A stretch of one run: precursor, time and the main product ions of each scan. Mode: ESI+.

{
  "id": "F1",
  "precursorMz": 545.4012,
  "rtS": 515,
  "ions": [[113.066,9.6],[139.085,12.3],[154.124,8.5],[171.026,10.7],[178.114,8.7],[179.119,8.0],[184.087,12.8],[186.056,12.8],[187.069,9.8],[188.049,8.2],[193.053,8.9],[207.118,11.5],[208.063,8.3],[218.088,8.3],[221.136,8.0],[233.969,9.4],[237.175,8.3],[301.150,9.2],[305.946,8.5],[310.945,13.9],[319.283,8.7],[345.153,9.1],[347.280,9.4],[363.198,9.6],[399.207,9.2],[399.322,8.2],[400.248,9.6],[406.123,8.7],[431.107,12.4],[443.302,8.2],[482.401,11.4],[485.300,11.7],[488.875,11.2],[503.312,9.4],[506.363,8.5],[545.402,100.0]]
}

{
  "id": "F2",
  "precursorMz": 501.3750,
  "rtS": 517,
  "ions": [[107.964,4.4],[136.999,5.6],[149.022,4.8],[161.134,5.7],[165.112,5.3],[172.987,6.7],[173.102,7.5],[185.125,6.8],[192.146,5.6],[200.211,5.2],[202.892,6.6],[203.172,6.4],[205.112,5.2],[223.118,4.9],[229.936,5.5],[230.135,4.5],[248.026,5.2],[252.147,4.6],[256.968,4.5],[268.130,7.5],[273.176,4.6],[283.268,5.5],[286.876,4.5],[291.161,4.4],[291.731,4.6],[301.156,4.9],[319.233,5.4],[322.252,5.6],[338.154,5.6],[369.372,4.4],[385.267,4.4],[404.239,4.3],[440.849,4.6],[486.325,5.0],[499.369,4.8],[501.377,100.0]]
}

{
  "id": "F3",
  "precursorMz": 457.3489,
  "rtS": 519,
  "ions": [[57.934,6.1],[89.063,7.0],[95.082,8.1],[109.082,6.1],[120.998,8.1],[123.121,7.4],[125.061,8.1],[135.116,7.2],[140.144,9.6],[149.134,7.0],[153.930,7.8],[157.157,8.8],[162.082,8.0],[164.921,9.9],[167.947,7.7],[174.136,6.4],[179.121,9.0],[184.071,7.4],[187.071,6.2],[189.124,7.4],[207.170,7.7],[221.189,8.4],[231.137,10.7],[237.049,6.5],[240.197,7.2],[264.266,7.3],[273.265,7.8],[279.022,6.5],[280.894,6.8],[343.044,10.1],[352.360,14.9],[383.354,6.4],[409.149,6.4],[415.316,8.8],[455.522,7.3],[457.349,100.0]]
}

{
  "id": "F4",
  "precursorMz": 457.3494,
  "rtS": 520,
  "ions": [[101.059,6.0],[102.067,8.2],[109.100,6.5],[119.091,9.2],[127.110,7.0],[134.113,5.8],[134.155,6.6],[137.136,8.4],[156.016,7.1],[158.964,8.2],[162.997,6.8],[163.103,5.5],[175.145,6.0],[184.070,8.0],[199.155,7.3],[202.818,10.9],[205.198,5.8],[211.120,7.4],[214.105,6.2],[229.837,6.1],[241.848,6.1],[287.280,6.0],[294.027,6.0],[299.069,5.5],[305.150,5.9],[309.303,7.0],[317.119,5.9],[331.140,6.2],[343.216,6.1],[343.237,8.3],[364.384,7.2],[372.365,6.1],[388.293,7.2],[423.289,6.2],[455.311,7.8],[457.348,100.0]]
}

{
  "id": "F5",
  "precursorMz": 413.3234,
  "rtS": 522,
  "ions": [[81.072,10.7],[99.039,10.4],[135.010,8.4],[135.052,10.7],[135.121,10.5],[137.129,11.6],[147.114,7.5],[155.016,7.5],[175.040,9.1],[178.173,8.1],[180.035,7.6],[184.071,7.0],[186.089,6.4],[187.112,12.3],[189.001,7.3],[193.192,6.7],[195.122,10.1],[195.848,7.3],[198.953,7.3],[199.006,7.2],[213.088,9.0],[217.950,8.7],[228.946,9.4],[241.110,7.5],[242.151,7.6],[243.129,8.5],[257.114,8.5],[259.245,8.8],[275.085,6.4],[275.233,7.9],[277.242,8.1],[293.087,9.3],[304.265,9.1],[349.268,7.5],[379.286,7.0],[413.324,100.0]]
}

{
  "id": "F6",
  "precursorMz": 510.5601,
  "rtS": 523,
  "ions": [[85.099,12.8],[95.088,15.4],[107.088,15.2],[140.151,10.8],[145.992,9.8],[172.112,15.0],[207.144,14.7],[211.117,10.8],[213.033,14.3],[213.236,9.8],[215.089,13.0],[231.116,14.3],[243.151,11.3],[244.125,9.5],[254.288,32.3],[255.291,14.3],[261.008,12.6],[282.315,18.9],[282.346,14.3],[286.307,19.1],[287.152,12.8],[287.314,18.4],[300.287,12.1],[347.929,12.4],[352.183,14.7],[367.266,10.6],[383.284,12.6],[388.242,12.6],[413.143,9.8],[451.293,12.1],[451.333,15.8],[453.344,10.6],[463.304,12.6],[469.186,10.0],[508.591,31.2],[510.560,100.0]]
}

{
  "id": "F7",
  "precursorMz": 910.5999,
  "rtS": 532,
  "ions": [[111.122,17.6],[144.068,14.6],[162.074,28.0],[163.075,18.2],[171.135,18.8],[184.085,19.5],[206.047,21.0],[228.200,15.8],[250.081,16.4],[270.306,18.8],[272.185,20.1],[286.089,16.1],[301.294,13.7],[305.982,31.3],[316.087,15.2],[319.279,16.4],[334.087,23.7],[353.101,17.9],[354.174,14.9],[381.022,16.4],[575.476,21.6],[577.517,100.0],[578.525,62.6],[580.511,13.7],[610.426,15.2],[615.515,15.2],[629.313,15.5],[648.597,15.5],[649.486,14.0],[681.299,20.7],[697.457,15.5],[721.493,14.3],[775.469,14.6],[782.554,18.2],[840.512,15.2],[873.716,14.0]]
}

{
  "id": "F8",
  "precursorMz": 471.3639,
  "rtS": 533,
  "ions": [[97.061,9.3],[101.071,7.7],[111.080,8.7],[125.097,11.2],[135.119,7.1],[137.132,9.0],[169.000,6.8],[172.116,7.6],[183.112,8.2],[184.074,10.6],[207.153,7.4],[215.258,9.8],[225.109,8.2],[226.253,9.6],[233.076,6.9],[235.150,8.5],[245.176,7.7],[301.298,9.5],[305.279,6.8],[307.101,8.0],[324.876,7.9],[341.158,6.5],[342.823,7.6],[363.031,7.3],[372.227,6.5],[374.278,9.0],[385.221,7.4],[387.295,7.1],[389.331,8.5],[427.307,8.4],[429.259,9.0],[433.244,6.6],[468.539,6.9],[469.324,8.5],[469.368,8.7],[471.368,100.0]]
}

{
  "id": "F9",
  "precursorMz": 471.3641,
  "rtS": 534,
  "ions": [[83.089,9.1],[95.090,10.5],[115.053,6.5],[134.985,6.9],[139.075,8.8],[146.976,5.8],[148.089,9.4],[167.998,7.2],[183.069,8.7],[198.138,8.6],[203.045,6.6],[205.064,6.3],[207.173,8.3],[231.135,8.0],[236.979,6.2],[258.273,7.9],[264.817,5.5],[287.270,6.5],[322.944,5.9],[332.204,6.3],[333.100,5.9],[333.194,5.9],[336.340,6.8],[352.866,7.6],[356.312,8.1],[359.111,5.7],[363.228,6.1],[375.202,7.7],[378.315,7.4],[382.320,7.9],[404.107,7.7],[419.226,6.8],[426.173,7.2],[468.536,5.7],[469.380,6.3],[471.364,100.0]]
}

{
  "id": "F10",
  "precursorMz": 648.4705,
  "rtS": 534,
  "ions": [[103.951,13.2],[133.077,10.9],[146.098,18.2],[158.006,12.3],[169.031,10.9],[184.074,12.6],[203.059,12.3],[206.133,11.5],[207.124,12.6],[238.159,10.2],[253.861,12.3],[260.161,12.8],[264.266,18.6],[271.015,16.5],[282.278,12.3],[283.114,12.3],[285.965,12.6],[291.232,11.1],[292.105,12.1],[303.129,10.7],[305.289,14.0],[307.223,11.5],[340.226,11.9],[343.184,10.7],[348.144,11.7],[350.261,11.1],[366.185,11.1],[371.254,11.3],[372.250,12.1],[378.327,11.3],[419.313,10.7],[505.390,17.2],[521.790,10.7],[572.098,14.2],[646.567,10.9],[648.473,100.0]]
}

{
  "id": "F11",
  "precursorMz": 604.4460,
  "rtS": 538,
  "ions": [[102.071,17.5],[115.079,15.1],[135.114,19.1],[169.054,14.8],[184.077,14.3],[190.104,14.5],[191.172,16.7],[201.104,14.0],[259.078,12.6],[261.172,12.6],[263.251,13.7],[264.197,13.4],[277.961,13.7],[282.112,12.6],[319.268,15.9],[321.007,14.3],[321.225,13.7],[325.231,13.4],[325.284,21.8],[332.259,12.9],[333.267,14.8],[364.935,15.1],[367.243,14.8],[383.124,15.3],[387.178,18.0],[430.212,14.5],[465.923,15.3],[503.410,14.3],[507.038,15.1],[509.400,15.1],[516.400,14.5],[531.034,16.9],[535.293,16.7],[556.483,12.9],[598.853,13.2],[604.447,100.0]]
}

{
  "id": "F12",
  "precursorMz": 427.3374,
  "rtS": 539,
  "ions": [[86.094,13.4],[106.068,12.3],[106.084,15.3],[109.105,25.2],[113.130,16.0],[131.096,15.1],[132.997,13.0],[163.113,10.7],[168.989,12.7],[171.112,11.3],[175.119,13.0],[184.073,26.9],[189.161,13.7],[202.035,10.4],[208.144,14.4],[212.897,11.8],[215.089,15.5],[223.083,9.7],[224.144,13.4],[241.181,15.7],[248.004,13.0],[253.082,10.2],[254.079,12.5],[267.301,11.3],[280.991,10.2],[293.220,14.1],[302.894,12.3],[310.153,11.8],[311.297,15.3],[324.323,89.6],[324.358,13.0],[325.324,20.1],[335.113,10.4],[375.321,22.2],[425.270,10.2],[427.338,100.0]]
}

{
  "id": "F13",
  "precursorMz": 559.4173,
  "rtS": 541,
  "ions": [[148.082,14.3],[150.140,12.9],[164.929,12.9],[198.062,12.0],[206.090,12.2],[210.127,11.0],[232.075,12.0],[252.128,13.1],[259.126,13.3],[260.157,11.5],[263.108,15.4],[264.261,10.8],[266.187,17.9],[270.234,11.0],[272.257,10.1],[287.267,12.9],[311.099,12.4],[312.057,10.8],[313.199,13.8],[318.988,11.0],[323.216,13.1],[357.244,12.0],[369.353,12.9],[397.370,13.1],[403.404,10.3],[412.287,13.8],[414.312,9.7],[415.332,11.0],[481.703,11.7],[487.913,11.0],[502.310,11.7],[513.369,11.5],[517.328,23.0],[520.292,13.6],[556.854,21.2],[559.419,100.0]]
}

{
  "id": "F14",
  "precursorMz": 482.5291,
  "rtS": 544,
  "ions": [[95.088,10.8],[107.051,13.6],[108.090,10.3],[137.095,9.8],[140.069,10.1],[149.136,9.9],[151.143,10.8],[153.119,11.7],[159.860,10.3],[161.011,11.7],[169.124,12.7],[173.097,9.1],[174.995,9.1],[213.129,10.1],[226.139,11.2],[226.244,10.3],[226.265,11.3],[239.969,9.8],[245.154,11.2],[251.116,9.2],[254.284,20.6],[258.273,14.8],[308.192,9.1],[324.331,14.8],[325.324,9.8],[332.208,8.9],[338.363,8.9],[342.143,13.6],[367.274,9.8],[417.326,9.2],[421.341,10.5],[442.348,9.1],[465.514,9.1],[466.370,11.0],[480.555,14.1],[482.529,100.0]]
}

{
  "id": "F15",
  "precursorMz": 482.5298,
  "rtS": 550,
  "ions": [[95.086,15.8],[136.077,11.4],[142.071,14.9],[156.021,13.0],[161.132,14.0],[191.081,13.5],[198.088,12.8],[206.096,14.2],[215.139,12.6],[226.256,13.0],[228.279,12.6],[229.232,14.4],[245.198,15.1],[249.070,13.5],[251.135,11.6],[254.283,34.2],[254.314,14.9],[258.278,23.0],[269.111,12.3],[285.286,12.6],[286.308,14.4],[308.318,12.8],[309.101,15.8],[311.268,14.4],[321.257,14.6],[323.949,14.9],[360.298,12.6],[395.285,14.2],[401.267,13.0],[415.369,12.6],[420.432,14.2],[464.511,23.3],[466.525,13.0],[479.394,13.3],[480.548,40.9],[482.527,100.0]]
}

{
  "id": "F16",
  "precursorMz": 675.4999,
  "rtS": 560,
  "ions": [[150.102,9.9],[157.083,11.0],[161.064,12.5],[184.073,17.0],[224.206,11.1],[230.105,9.7],[254.197,11.0],[255.250,9.2],[259.085,9.0],[265.248,9.6],[265.280,9.4],[275.092,8.7],[277.139,10.4],[277.173,9.6],[291.198,11.5],[301.201,10.1],[307.223,10.1],[309.100,9.0],[311.253,10.8],[319.265,10.1],[329.157,8.7],[333.274,10.3],[335.295,9.7],[347.232,11.0],[348.289,11.3],[350.277,9.0],[359.288,9.9],[363.262,8.7],[365.167,8.9],[374.267,12.0],[377.299,9.2],[378.308,9.2],[385.880,8.9],[433.343,10.1],[610.265,12.2],[675.499,100.0]]
}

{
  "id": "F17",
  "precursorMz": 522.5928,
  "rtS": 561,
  "ions": [[82.061,14.2],[101.071,15.1],[109.099,16.0],[111.115,14.4],[124.089,14.9],[140.146,14.2],[145.100,10.4],[169.162,10.4],[183.029,12.7],[184.071,10.9],[189.007,11.6],[204.072,13.3],[213.068,11.6],[232.042,11.1],[238.214,12.0],[252.093,12.9],[252.163,11.3],[253.987,14.7],[277.129,12.0],[340.244,16.7],[365.257,10.4],[367.224,12.0],[375.167,14.4],[381.170,11.6],[382.321,12.7],[382.366,13.8],[387.271,11.6],[397.330,10.4],[430.385,11.3],[465.291,11.1],[472.429,12.9],[483.392,10.9],[501.370,10.7],[506.561,10.7],[520.541,10.9],[522.597,100.0]]
}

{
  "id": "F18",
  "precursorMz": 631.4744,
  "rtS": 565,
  "ions": [[81.072,10.2],[129.056,14.1],[136.088,14.7],[140.080,13.5],[152.839,11.2],[165.102,11.8],[176.125,12.7],[197.121,10.4],[233.070,11.8],[233.112,10.6],[247.054,12.0],[264.274,14.1],[271.992,10.8],[305.154,12.2],[305.230,12.5],[320.260,11.0],[335.182,11.0],[335.254,12.2],[347.287,18.9],[349.187,12.0],[349.235,11.2],[349.350,15.4],[350.198,13.5],[362.267,11.0],[369.407,10.6],[391.327,11.2],[464.295,13.3],[496.305,10.8],[545.352,14.9],[547.317,10.8],[560.143,11.4],[606.294,10.6],[610.840,11.2],[617.994,11.2],[618.469,14.1],[631.474,100.0]]
}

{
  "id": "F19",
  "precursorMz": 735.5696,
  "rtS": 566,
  "ions": [[82.077,4.8],[86.097,8.0],[104.108,3.9],[120.964,4.2],[143.003,4.1],[144.061,3.6],[164.006,5.0],[168.068,6.5],[183.126,3.8],[184.073,100.0],[185.075,15.6],[265.264,3.6],[279.102,3.6],[286.180,5.7],[321.254,4.1],[333.305,3.8],[340.153,4.4],[347.257,4.4],[354.339,3.8],[409.271,4.1],[414.187,4.3],[425.307,3.8],[450.365,3.6],[551.501,3.7],[556.514,3.6],[577.519,3.8],[590.515,4.3],[591.527,4.9],[591.571,5.0],[592.553,4.4],[597.171,3.8],[599.505,4.0],[692.307,4.0],[733.558,11.0],[733.663,3.7],[735.566,8.4]]
}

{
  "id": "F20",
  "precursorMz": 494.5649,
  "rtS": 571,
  "ions": [[81.075,3.0],[102.089,2.9],[123.084,2.9],[137.132,3.0],[138.102,2.8],[145.106,3.7],[153.058,3.3],[176.151,2.9],[184.071,3.2],[197.196,3.3],[224.236,3.3],[231.095,3.0],[240.258,2.6],[240.280,4.1],[242.294,5.5],[247.094,2.8],[247.166,2.7],[256.262,3.0],[264.274,3.4],[268.302,3.2],[270.276,5.4],[270.309,8.1],[282.279,3.1],[288.194,2.6],[294.181,3.2],[298.279,2.8],[309.195,2.7],[309.831,2.6],[319.274,4.0],[367.990,4.1],[413.398,2.6],[414.417,2.7],[455.734,2.9],[491.340,3.1],[492.380,3.0],[494.564,100.0]]
}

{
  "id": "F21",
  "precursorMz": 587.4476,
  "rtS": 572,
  "ions": [[99.085,5.9],[116.070,8.0],[117.094,6.9],[123.117,6.3],[164.118,6.3],[167.039,5.9],[170.195,6.0],[184.069,14.4],[192.968,6.3],[206.078,6.2],[223.139,7.9],[241.082,6.2],[243.213,6.1],[261.152,6.3],[262.172,6.8],[292.230,7.2],[293.176,7.9],[295.174,7.8],[312.204,9.2],[331.204,6.9],[333.140,6.7],[347.287,5.7],[354.215,5.5],[359.246,6.6],[362.269,6.5],[385.092,5.9],[389.367,7.5],[398.369,6.8],[403.240,7.4],[414.312,6.2],[430.105,7.4],[471.117,6.2],[523.352,5.9],[550.484,6.3],[585.325,7.2],[587.447,100.0]]
}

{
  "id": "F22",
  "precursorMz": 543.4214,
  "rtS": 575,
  "ions": [[68.035,17.0],[82.066,20.4],[137.085,11.7],[165.130,13.5],[184.069,27.1],[187.074,11.7],[187.145,14.9],[194.088,11.0],[233.969,13.5],[253.218,12.4],[254.279,12.2],[261.152,12.6],[264.265,14.5],[265.277,12.2],[270.243,17.2],[276.154,15.1],[279.152,15.1],[290.151,16.1],[300.294,12.2],[329.247,14.0],[343.213,10.8],[347.219,11.9],[391.350,11.7],[394.262,11.9],[411.714,15.1],[414.376,10.8],[416.256,11.2],[445.338,11.9],[474.336,11.0],[495.950,11.7],[502.323,12.8],[540.345,11.2],[540.382,14.2],[540.562,13.3],[541.396,11.9],[543.422,100.0]]
}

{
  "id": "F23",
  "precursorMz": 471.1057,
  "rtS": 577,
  "ions": [[86.096,11.0],[101.069,12.7],[109.096,14.3],[116.056,36.8],[117.064,13.4],[124.088,32.9],[128.146,15.4],[172.115,100.0],[174.106,13.6],[181.015,12.7],[184.073,9.6],[185.070,12.3],[204.089,14.7],[210.075,14.7],[213.158,14.7],[226.226,15.8],[253.168,12.9],[255.253,11.4],[268.029,11.0],[283.054,13.4],[300.977,12.5],[319.958,10.5],[321.307,11.6],[325.206,11.8],[329.262,10.5],[344.341,10.7],[354.915,14.7],[363.258,15.1],[369.315,12.3],[379.313,18.4],[387.291,11.6],[425.344,11.0],[427.307,11.6],[468.517,22.4],[469.385,10.7],[471.107,31.2]]
}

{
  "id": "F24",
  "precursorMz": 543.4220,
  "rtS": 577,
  "ions": [[70.894,10.0],[92.935,8.7],[140.069,6.9],[154.102,7.3],[161.094,7.7],[188.971,8.3],[240.160,7.9],[247.047,6.5],[253.155,6.6],[254.089,7.0],[255.177,6.2],[259.116,7.7],[260.164,6.9],[263.164,6.5],[264.274,9.4],[265.269,7.7],[266.275,6.2],[271.150,7.3],[279.195,10.1],[279.992,8.7],[290.117,6.3],[293.159,8.4],[336.231,9.0],[382.397,7.5],[405.230,6.6],[407.093,6.8],[417.766,6.3],[425.300,6.6],[435.328,6.6],[479.337,7.2],[497.341,7.6],[504.383,6.3],[529.491,6.3],[541.265,7.3],[541.367,8.3],[543.421,100.0]]
}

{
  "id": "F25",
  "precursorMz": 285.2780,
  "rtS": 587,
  "ions": [[95.882,5.6],[104.049,6.5],[105.069,4.9],[117.040,4.0],[121.081,4.1],[121.107,5.3],[128.058,5.7],[131.844,4.3],[133.050,7.4],[135.079,3.9],[146.059,22.6],[146.093,5.8],[147.067,12.2],[148.074,4.5],[151.099,4.7],[160.071,4.3],[162.051,11.0],[163.108,3.9],[174.052,9.0],[175.062,100.0],[176.071,18.4],[185.162,4.4],[186.055,80.7],[187.058,7.3],[188.069,43.5],[189.081,7.4],[198.092,6.5],[199.060,5.5],[200.070,12.7],[202.083,8.9],[213.080,4.4],[214.086,5.5],[214.975,4.9],[218.117,4.1],[227.133,4.1],[264.753,4.6]]
}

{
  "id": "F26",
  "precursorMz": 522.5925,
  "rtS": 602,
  "ions": [[95.088,9.5],[97.061,12.8],[101.071,9.5],[102.089,9.7],[123.126,13.5],[124.085,9.0],[129.097,11.4],[148.983,9.2],[158.053,9.5],[180.166,12.4],[181.090,12.6],[199.113,8.9],[203.147,11.8],[203.870,10.9],[205.189,11.1],[221.184,9.0],[229.201,10.2],[242.123,11.1],[254.292,21.8],[268.303,9.9],[270.279,18.4],[270.316,10.9],[282.332,10.4],[286.312,10.6],[339.288,12.1],[371.288,9.7],[447.207,9.9],[450.762,14.0],[465.533,9.7],[468.484,17.0],[472.360,10.4],[505.594,9.4],[507.415,10.6],[507.580,12.6],[515.976,9.9],[522.592,100.0]]
}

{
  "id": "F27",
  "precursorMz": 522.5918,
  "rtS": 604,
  "ions": [[101.073,11.1],[104.935,8.9],[109.098,9.2],[111.082,9.2],[111.111,7.1],[140.071,8.9],[161.133,7.3],[181.077,8.9],[184.090,8.4],[193.167,7.4],[196.079,8.2],[207.213,7.4],[209.186,11.1],[222.190,8.4],[251.040,8.5],[256.229,8.8],[261.072,9.6],[266.213,7.7],[269.320,9.2],[270.318,8.0],[353.400,7.8],[381.329,12.9],[408.209,8.0],[418.311,8.8],[431.380,9.1],[459.493,7.4],[460.418,7.1],[461.472,7.4],[464.514,8.0],[466.962,7.1],[472.425,7.5],[481.284,18.8],[503.473,7.4],[520.405,8.8],[520.579,12.3],[522.592,100.0]]
}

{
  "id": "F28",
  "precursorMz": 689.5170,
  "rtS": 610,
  "ions": [[83.087,9.0],[89.055,10.5],[95.086,9.9],[101.067,7.6],[103.033,8.0],[112.117,8.6],[124.085,7.5],[125.130,8.9],[178.090,7.3],[211.137,7.7],[219.210,9.2],[225.136,7.3],[231.128,7.7],[235.141,9.8],[239.238,24.2],[240.240,8.5],[243.911,9.5],[251.160,7.3],[271.113,7.6],[282.282,8.2],[301.190,11.0],[331.132,8.8],[349.223,8.9],[360.041,8.2],[403.899,12.1],[476.516,8.5],[549.486,12.5],[550.488,9.2],[551.500,100.0],[552.499,10.9],[565.045,8.0],[622.225,7.5],[622.384,8.9],[638.987,7.7],[686.586,7.5],[689.515,39.0]]
}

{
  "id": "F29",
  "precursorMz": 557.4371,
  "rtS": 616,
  "ions": [[93.069,10.8],[111.061,9.6],[126.070,11.5],[164.115,7.7],[170.935,8.9],[173.099,11.0],[176.088,7.8],[193.111,12.0],[206.161,10.8],[212.114,9.6],[265.134,10.3],[305.205,11.7],[319.215,8.7],[327.144,8.0],[330.966,7.7],[342.227,8.7],[343.317,10.1],[345.212,8.2],[345.268,9.6],[350.276,7.8],[355.072,8.4],[391.315,7.5],[397.235,8.7],[421.239,8.9],[431.413,9.2],[452.451,10.1],[454.140,7.8],[457.292,7.7],[457.454,7.5],[465.297,9.6],[474.224,8.2],[501.428,8.7],[516.486,10.3],[555.400,11.2],[555.463,12.4],[557.437,100.0]]
}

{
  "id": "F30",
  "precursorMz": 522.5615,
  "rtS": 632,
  "ions": [[93.052,3.5],[95.086,3.9],[101.073,4.8],[123.117,3.8],[129.072,5.2],[139.146,3.7],[165.110,3.8],[186.224,4.3],[204.802,4.7],[215.075,3.9],[217.187,3.5],[225.097,3.6],[254.292,4.1],[268.306,3.6],[269.082,3.5],[270.281,9.8],[282.314,3.8],[285.297,4.2],[286.355,3.9],[309.212,3.8],[312.921,3.6],[333.328,3.5],[335.298,3.6],[338.205,3.8],[347.128,3.9],[408.358,3.7],[412.247,4.2],[477.355,4.4],[480.443,4.2],[489.359,4.7],[506.557,6.5],[509.499,3.5],[516.504,3.5],[520.448,5.1],[520.623,3.6],[522.561,100.0]]
}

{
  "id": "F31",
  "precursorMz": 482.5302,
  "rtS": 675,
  "ions": [[83.080,5.6],[95.051,7.0],[97.103,8.8],[123.077,6.8],[128.141,6.6],[139.111,6.8],[143.115,7.4],[149.102,5.7],[191.183,6.4],[201.160,6.1],[214.245,7.4],[218.996,9.9],[222.967,6.9],[226.254,10.4],[254.282,35.5],[258.277,14.4],[261.108,5.7],[261.153,6.1],[277.097,7.6],[282.313,13.9],[286.309,9.9],[299.077,8.4],[324.375,6.2],[327.310,7.0],[335.812,7.7],[347.288,6.1],[355.335,6.4],[385.401,6.2],[389.376,6.9],[429.319,6.5],[439.186,6.0],[450.741,7.5],[455.455,6.1],[464.517,14.4],[480.548,16.1],[482.528,100.0]]
}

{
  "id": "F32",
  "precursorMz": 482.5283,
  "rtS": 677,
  "ions": [[88.070,5.1],[163.108,4.9],[166.959,6.6],[167.139,5.1],[184.082,5.2],[209.186,10.9],[212.239,5.7],[219.207,5.4],[227.253,5.3],[229.114,5.2],[231.258,5.7],[242.280,5.7],[254.250,5.6],[254.284,15.2],[255.285,5.1],[256.292,6.5],[258.186,5.5],[258.281,7.7],[282.314,10.2],[283.318,10.6],[285.202,5.5],[286.316,5.2],[291.307,6.0],[296.332,7.9],[310.335,6.3],[310.360,6.5],[322.344,5.7],[329.200,5.1],[387.021,5.0],[387.088,5.2],[418.168,6.1],[464.520,10.5],[465.519,5.1],[480.343,5.9],[480.551,10.4],[482.528,100.0]]
}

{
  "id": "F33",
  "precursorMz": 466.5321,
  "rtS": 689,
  "ions": [[95.080,9.7],[101.065,6.6],[107.970,7.0],[124.081,6.2],[126.084,7.7],[139.076,5.6],[157.973,6.2],[179.177,7.9],[200.864,10.3],[235.013,6.3],[242.287,8.0],[243.930,9.7],[254.238,7.3],[262.188,6.3],[265.141,6.4],[295.259,9.3],[307.188,8.7],[311.313,6.6],[316.188,7.9],[330.294,6.7],[331.158,7.0],[333.321,7.6],[344.316,6.3],[357.166,7.2],[365.136,5.9],[372.281,5.9],[372.319,5.4],[376.254,7.0],[376.304,8.0],[418.404,6.4],[431.380,6.4],[437.154,6.7],[464.239,8.6],[464.324,6.6],[464.509,7.7],[466.534,100.0]]
}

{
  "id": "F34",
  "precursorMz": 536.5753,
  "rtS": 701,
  "ions": [[111.080,4.8],[117.055,4.6],[118.073,5.6],[124.086,5.6],[130.156,4.4],[139.111,4.1],[143.015,5.0],[148.984,4.0],[169.900,4.5],[171.878,4.2],[201.163,4.2],[221.145,3.9],[230.148,4.3],[250.175,4.6],[256.261,4.3],[260.171,4.5],[270.320,11.9],[277.183,5.0],[282.284,4.0],[284.294,16.2],[284.796,5.1],[320.274,4.1],[354.332,4.6],[355.365,4.8],[369.189,5.2],[370.286,4.4],[371.239,4.7],[381.201,4.6],[395.324,5.1],[399.354,4.1],[431.488,4.5],[479.228,4.9],[501.442,4.2],[533.334,5.1],[534.414,4.3],[536.574,100.0]]
}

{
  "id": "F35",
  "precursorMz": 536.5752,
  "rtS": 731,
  "ions": [[98.069,9.5],[101.065,7.5],[121.105,5.9],[124.087,8.1],[126.030,5.5],[127.148,6.0],[139.082,5.8],[149.049,5.5],[213.129,6.0],[219.171,6.6],[231.213,7.1],[243.030,5.3],[253.272,5.0],[265.141,7.8],[270.332,5.1],[284.294,9.3],[291.266,5.9],[313.326,5.3],[317.141,6.6],[322.284,7.1],[367.091,6.0],[406.195,6.0],[469.320,5.7],[475.459,5.3],[476.252,5.0],[476.343,5.3],[478.506,5.1],[481.284,5.5],[493.417,6.6],[496.544,5.2],[497.342,5.3],[497.421,5.1],[523.430,7.1],[533.349,5.1],[534.326,6.1],[536.576,100.0]]
}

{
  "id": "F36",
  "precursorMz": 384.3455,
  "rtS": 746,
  "ions": [[63.025,17.5],[77.987,20.0],[106.068,18.7],[109.123,31.2],[111.080,24.2],[118.044,23.7],[131.087,27.5],[133.088,24.2],[134.067,27.9],[139.110,19.6],[158.018,20.0],[165.151,24.6],[177.084,29.1],[178.120,23.7],[183.169,21.2],[184.117,27.1],[188.095,19.6],[213.152,25.0],[214.990,18.3],[222.125,22.1],[227.927,22.5],[251.100,17.9],[271.094,24.6],[273.225,21.7],[298.087,17.9],[315.182,18.3],[320.260,20.0],[324.324,28.3],[331.295,19.2],[343.212,25.4],[367.285,20.4],[374.816,18.7],[382.253,19.6],[382.331,27.1],[382.441,100.0],[384.346,87.9]]
}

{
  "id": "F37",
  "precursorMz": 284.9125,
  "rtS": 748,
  "ions": [[82.066,42.7],[83.087,38.2],[93.071,59.6],[94.065,47.1],[108.050,46.3],[110.106,39.0],[111.955,45.6],[115.961,39.0],[121.083,37.5],[133.105,40.4],[137.102,36.8],[157.122,54.4],[165.113,36.8],[173.104,40.4],[175.061,94.1],[178.168,56.6],[186.051,41.9],[188.066,100.0],[189.078,89.7],[192.072,44.8],[195.131,52.2],[198.116,44.8],[202.086,41.2],[213.074,36.0],[215.139,46.3],[223.116,37.5],[224.055,40.4],[240.145,47.8],[240.179,47.8],[240.232,67.6],[241.141,40.4],[242.102,36.0],[259.081,45.6],[267.220,43.4],[269.235,41.2],[283.174,80.9]]
}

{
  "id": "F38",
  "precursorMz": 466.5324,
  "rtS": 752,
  "ions": [[82.987,8.1],[85.103,9.1],[97.098,10.0],[116.113,8.9],[121.101,9.9],[125.128,7.8],[137.132,8.3],[151.146,7.9],[158.098,10.4],[163.995,8.9],[164.148,9.5],[175.071,11.7],[184.897,8.6],[188.098,11.2],[199.031,8.9],[231.146,10.2],[253.073,9.9],[254.291,10.4],[270.315,7.6],[286.290,7.6],[287.081,8.6],[298.351,8.6],[311.116,7.8],[332.179,8.6],[335.043,10.4],[399.286,8.7],[408.301,10.0],[409.366,10.4],[422.100,8.6],[427.310,10.5],[429.318,9.5],[432.202,8.4],[451.340,7.6],[451.369,9.7],[464.303,9.2],[466.532,100.0]]
}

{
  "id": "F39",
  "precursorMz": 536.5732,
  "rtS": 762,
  "ions": [[97.100,10.8],[130.156,10.1],[139.113,9.2],[149.032,13.5],[177.094,10.1],[177.137,9.2],[198.996,9.9],[205.046,8.4],[261.907,10.1],[264.273,12.0],[265.270,8.8],[268.299,8.4],[274.976,10.1],[277.172,9.2],[282.274,15.3],[284.290,17.9],[286.992,10.3],[298.183,9.3],[301.145,11.8],[318.260,9.5],[319.101,10.5],[325.255,9.2],[326.968,9.9],[354.937,12.2],[372.043,10.5],[375.182,9.2],[376.319,8.8],[381.794,9.3],[413.325,9.9],[425.394,9.9],[446.324,9.2],[499.502,9.9],[501.369,11.0],[533.351,10.1],[533.404,12.2],[536.574,100.0]]
}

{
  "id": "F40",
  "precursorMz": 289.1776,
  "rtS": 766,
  "ions": [[105.935,16.2],[108.044,11.6],[117.111,12.6],[119.071,14.7],[122.065,14.5],[124.084,36.0],[130.074,17.4],[137.090,12.8],[146.061,15.7],[147.068,50.1],[148.111,11.8],[161.094,11.0],[162.115,14.1],[163.111,14.5],[164.110,13.3],[165.082,10.6],[165.110,20.9],[166.098,11.8],[166.118,10.8],[169.075,10.4],[175.037,15.9],[175.063,100.0],[176.069,34.8],[178.096,12.8],[178.858,11.8],[182.100,14.5],[185.079,11.8],[187.061,10.8],[188.071,40.8],[188.117,13.7],[190.129,23.8],[202.154,11.2],[203.088,11.4],[246.211,12.8],[247.169,10.6],[248.192,10.4]]
}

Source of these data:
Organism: Pseudomonas aeruginosa
Acquired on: maXis
Treatment: no bicarbonate (control)
Strain: PACF09
Dataset: Bicarbonate and Pseudomonas 3D
